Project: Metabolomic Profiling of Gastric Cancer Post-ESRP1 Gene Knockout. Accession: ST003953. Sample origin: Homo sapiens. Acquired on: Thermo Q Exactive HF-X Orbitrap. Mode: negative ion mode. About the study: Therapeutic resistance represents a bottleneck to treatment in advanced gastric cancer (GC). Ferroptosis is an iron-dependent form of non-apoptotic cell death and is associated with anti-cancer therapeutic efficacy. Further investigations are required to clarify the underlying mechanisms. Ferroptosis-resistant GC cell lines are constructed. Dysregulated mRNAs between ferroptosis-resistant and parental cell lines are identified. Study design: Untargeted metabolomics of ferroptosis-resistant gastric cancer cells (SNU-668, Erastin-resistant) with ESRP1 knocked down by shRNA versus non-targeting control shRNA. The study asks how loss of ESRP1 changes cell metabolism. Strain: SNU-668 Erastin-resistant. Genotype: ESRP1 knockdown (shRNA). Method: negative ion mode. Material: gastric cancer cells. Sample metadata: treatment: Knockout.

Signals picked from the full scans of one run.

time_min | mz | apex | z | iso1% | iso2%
6.39 | 378.278 | 5.1e5 | - | - | -
6.40 | 391.261 | 1.1e6 | - | - | -
6.40 | 118.926 | 9.3e5 | - | - | -
6.40 | 384.258 | 8.7e5 | - | - | -
6.40 | 253.217 | 8.6e5 | - | - | -
6.40 | 365.246 | 8.2e5 | - | - | -
6.40 | 374.246 | 4.2e5 | - | - | -
6.40 | 834.523 | 3.2e5 | - | - | -
6.41 | 790.515 | 2.3e6 | - | - | -
6.41 | 800.544 | 1.5e6 | 1 | 38 | -
6.41 | 329.233 | 4.0e5 | - | - | -
6.42 | 117.928 | 3.4e6 | - | - | -
6.42 | 450.298 | 2.7e6 | 1 | 27 | -
6.42 | 86.006 | 5.2e5 | - | - | -
6.42 | 740.522 | 4.8e5 | - | - | -
6.42 | 321.220 | 1.9e6 | 1 | 17 | 27
6.42 | 139.006 | 1.6e6 | - | - | -
6.42 | 138.889 | 1.1e6 | - | - | -
6.42 | 538.267 | 1.1e6 | - | - | -
6.42 | 353.215 | 9.4e5 | - | - | -
6.42 | 159.014 | 9.4e5 | - | - | -
6.42 | 158.967 | 7.3e5 | - | - | -
6.42 | 279.232 | 4.9e5 | - | - | -
6.42 | 158.968 | 4.6e5 | - | - | -
6.42 | 540.264 | 4.4e5 | - | - | -
6.42 | 883.533 | 4.2e5 | - | - | -
6.42 | 148.043 | 3.3e5 | - | - | -
6.42 | 514.305 | 3.3e5 | - | - | -
6.43 | 158.937 | 1.4e6 | - | - | -
6.43 | 621.333 | 6.5e5 | - | - | -
6.43 | 328.756 | 6.1e5 | - | - | -
6.43 | 348.239 | 5.5e5 | - | - | -
6.43 | 367.231 | 4.5e5 | - | - | -
6.43 | 185.865 | 3.2e5 | - | - | -
6.43 | 165.836 | 3.1e5 | - | - | -
6.44 | 101.933 | 2.6e6 | 1 | 13 | -
6.44 | 818.533 | 4.8e5 | - | - | -
6.44 | 311.259 | 4.2e5 | - | - | -
6.44 | 243.123 | 3.2e5 | - | - | -
6.45 | 182.929 | 2.0e6 | 1 | 17 | -
6.45 | 325.274 | 1.9e6 | - | - | -
6.45 | 604.363 | 1.8e6 | 1 | 26 | -
6.45 | 551.328 | 1.3e6 | - | - | -
6.45 | 361.251 | 5.9e5 | - | - | -
6.45 | 277.122 | 5.6e5 | - | - | -
6.45 | 159.878 | 4.3e5 | - | - | -
6.45 | 173.925 | 2.8e5 | - | - | -
6.46 | 171.860 | 1.5e6 | - | - | -
6.46 | 160.935 | 7.4e5 | - | - | -
6.46 | 118.899 | 5.1e5 | - | - | -
6.46 | 207.050 | 4.8e5 | - | - | -
6.46 | 418.663 | 4.3e5 | - | - | -
6.46 | 162.912 | 3.7e5 | - | - | -
6.46 | 161.849 | 3.1e5 | - | - | -
6.46 | 169.863 | 2.5e6 | - | - | -
6.46 | 183.834 | 1.6e6 | - | - | -
6.46 | 826.559 | 7.7e5 | 1 | 43 | -
6.46 | 197.797 | 7.0e5 | - | - | -
6.46 | 773.533 | 5.3e5 | - | - | -
6.46 | 255.822 | 4.5e5 | - | - | -
6.46 | 134.046 | 4.4e5 | - | - | -
6.46 | 211.830 | 3.2e5 | - | - | -
6.46 | 396.092 | 2.9e5 | - | - | -
6.46 | 124.890 | 2.8e5 | - | - | -
6.47 | 524.298 | 2.0e6 | 1 | 25 | -
6.47 | 816.531 | 7.7e5 | - | - | -
6.47 | 197.818 | 7.6e5 | - | - | -
6.47 | 817.534 | 6.5e5 | - | - | -
6.47 | 199.815 | 5.1e5 | - | - | -
6.47 | 701.531 | 4.1e5 | - | - | -
6.47 | 87.008 | 3.7e5 | - | - | -
6.47 | 100.914 | 3.5e5 | - | - | -
6.47 | 215.868 | 3.5e5 | - | - | -
6.47 | 414.058 | 3.0e5 | - | - | -
6.48 | 200.805 | 1.8e6 | - | - | -
6.48 | 211.946 | 7.9e5 | - | - | -
6.48 | 522.272 | 7.8e5 | - | - | -
6.48 | 423.326 | 5.9e5 | - | - | -
6.48 | 833.518 | 5.4e5 | - | - | -
6.48 | 700.528 | 5.3e5 | - | - | -
6.48 | 195.821 | 4.2e5 | - | - | -
6.48 | 549.291 | 3.8e5 | - | - | -
6.48 | 143.864 | 3.6e5 | - | - | -
6.48 | 162.878 | 3.4e5 | - | - | -
6.48 | 518.606 | 3.3e5 | - | - | -
6.48 | 121.950 | 3.1e5 | - | - | -
6.49 | 362.254 | 2.4e6 | 1 | 19 | -
6.49 | 283.110 | 9.1e5 | - | - | -
6.49 | 357.218 | 8.7e5 | - | - | -
6.49 | 199.752 | 7.6e5 | - | - | -
6.49 | 173.842 | 5.0e5 | - | - | -
6.49 | 384.236 | 4.7e5 | - | - | -
6.49 | 390.268 | 4.3e5 | - | - | -
6.49 | 202.802 | 4.2e5 | - | - | -
6.49 | 520.602 | 2.9e5 | - | - | -
6.50 | 114.933 | 1.6e6 | - | - | -
6.50 | 253.253 | 1.4e6 | - | - | -
6.50 | 177.844 | 1.3e6 | - | - | -
6.50 | 195.800 | 5.8e5 | - | - | -
6.50 | 386.273 | 3.7e5 | - | - | -
6.50 | 170.863 | 3.5e5 | - | - | -
6.50 | 426.120 | 2.9e5 | - | - | -
6.50 | 219.891 | 3.3e6 | - | - | -
6.50 | 221.888 | 3.2e6 | - | - | -
6.50 | 489.277 | 1.7e6 | 1 | 36 | -
6.50 | 381.173 | 1.5e6 | - | - | -
6.50 | 418.071 | 1.1e6 | - | - | -
6.50 | 223.885 | 9.6e5 | - | - | -
6.50 | 165.018 | 8.8e5 | - | - | -
6.50 | 203.844 | 5.8e5 | - | - | -
6.50 | 132.895 | 2.9e5 | - | - | -
6.50 | 359.075 | 2.8e5 | - | - | -
6.51 | 400.147 | 1.6e6 | 1 | 35 | 33
6.51 | 176.836 | 1.3e6 | - | - | -
6.51 | 393.277 | 8.9e5 | - | - | -
6.51 | 136.921 | 4.4e5 | - | - | -
6.51 | 462.644 | 4.2e5 | - | - | -
6.51 | 386.715 | 4.1e5 | - | - | -
6.51 | 384.718 | 4.1e5 | - | - | -
6.51 | 330.753 | 3.9e5 | - | - | -
6.51 | 303.096 | 3.4e5 | - | - | -
6.51 | 228.903 | 3.0e5 | - | - | -
6.51 | 413.734 | 2.9e5 | - | - | -
6.52 | 134.865 | 2.7e6 | - | - | -
6.52 | 442.089 | 2.4e6 | 1 | 20 | 96
6.52 | 281.248 | 2.1e6 | 1 | 18 | -
6.52 | 134.921 | 1.2e6 | - | - | -
6.52 | 300.749 | 8.0e5 | - | - | -
6.52 | 446.084 | 7.8e5 | - | - | -
6.52 | 324.762 | 5.6e5 | - | - | -
6.52 | 657.278 | 5.5e5 | - | - | -
6.52 | 360.704 | 5.0e5 | - | - | -
6.52 | 601.325 | 4.8e5 | - | - | -
6.52 | 416.665 | 4.5e5 | - | - | -
6.52 | 116.034 | 4.3e5 | - | - | -
6.52 | 381.246 | 4.1e5 | - | - | -
6.52 | 346.727 | 4.0e5 | - | - | -
6.52 | 485.669 | 3.7e5 | - | - | -
6.52 | 501.643 | 3.6e5 | - | - | -
6.52 | 474.624 | 3.6e5 | - | - | -
6.52 | 147.029 | 3.6e5 | - | - | -
6.52 | 94.907 | 3.5e5 | - | - | -
6.52 | 404.686 | 3.2e5 | - | - | -
6.52 | 152.871 | 3.2e5 | - | - | -
6.52 | 217.896 | 2.8e5 | - | - | -
6.52 | 142.050 | 2.8e5 | - | - | -
6.53 | 117.935 | 1.7e6 | - | - | -
6.53 | 340.736 | 4.6e5 | - | - | -
6.53 | 115.915 | 4.5e5 | - | - | -
6.53 | 146.958 | 4.3e5 | - | - | -
6.53 | 130.050 | 4.1e5 | - | - | -
6.53 | 101.923 | 3.9e5 | - | - | -
6.53 | 180.972 | 2.8e5 | - | - | -
6.54 | 129.975 | 2.8e6 | - | - | -
6.54 | 268.801 | 2.6e6 | - | - | -
6.54 | 87.002 | 1.8e6 | - | - | -
6.54 | 778.515 | 6.7e5 | 1 | 49 | -
6.54 | 288.769 | 6.7e5 | - | - | -
6.54 | 97.930 | 6.4e5 | - | - | -
6.54 | 788.544 | 5.5e5 | - | - | -
6.54 | 272.795 | 5.5e5 | - | - | -
6.54 | 228.813 | 5.4e5 | - | - | -
6.54 | 325.770 | 5.2e5 | - | - | -
6.54 | 460.647 | 4.5e5 | - | - | -
6.54 | 443.684 | 4.2e5 | - | - | -
6.54 | 458.650 | 4.1e5 | - | - | -
6.54 | 98.948 | 4.0e5 | - | - | -
6.54 | 503.640 | 3.9e5 | - | - | -
6.54 | 313.275 | 3.2e5 | - | - | -
6.54 | 75.008 | 3.2e5 | - | - | -
6.54 | 180.899 | 2.8e5 | - | - | -
6.54 | 132.867 | 2.8e6 | - | - | -
6.54 | 842.546 | 1.0e6 | - | - | -
6.54 | 344.730 | 6.9e5 | - | - | -
6.54 | 752.499 | 5.3e5 | - | - | -
6.54 | 852.575 | 5.2e5 | 1 | 67 | -
6.54 | 276.832 | 3.4e5 | - | - | -
6.55 | 156.865 | 2.7e6 | - | - | -
6.55 | 158.862 | 5.8e5 | - | - | -
6.55 | 278.829 | 4.7e5 | - | - | -
6.55 | 242.790 | 3.7e5 | - | - | -
6.55 | 869.564 | 3.5e5 | - | - | -
6.55 | 762.529 | 3.4e5 | - | - | -
6.56 | 327.290 | 7.7e5 | - | - | -
6.56 | 353.306 | 6.0e5 | - | - | -
6.56 | 352.789 | 4.1e5 | - | - | -
6.56 | 215.868 | 3.7e5 | - | - | -
6.56 | 356.710 | 3.1e5 | - | - | -
6.57 | 816.531 | 8.5e5 | - | - | -
6.57 | 224.819 | 7.0e5 | - | - | -
6.57 | 427.710 | 5.0e5 | - | - | -
6.57 | 161.849 | 3.8e5 | - | - | -
6.57 | 411.737 | 3.6e5 | - | - | -
6.57 | 218.965 | 3.5e5 | - | - | -
6.57 | 199.794 | 3.5e5 | - | - | -
6.57 | 115.915 | 3.4e5 | - | - | -
6.57 | 534.579 | 3.1e5 | - | - | -
6.57 | 324.835 | 2.8e5 | - | - | -
6.58 | 104.953 | 3.5e6 | - | - | -
6.58 | 266.804 | 1.7e6 | - | - | -
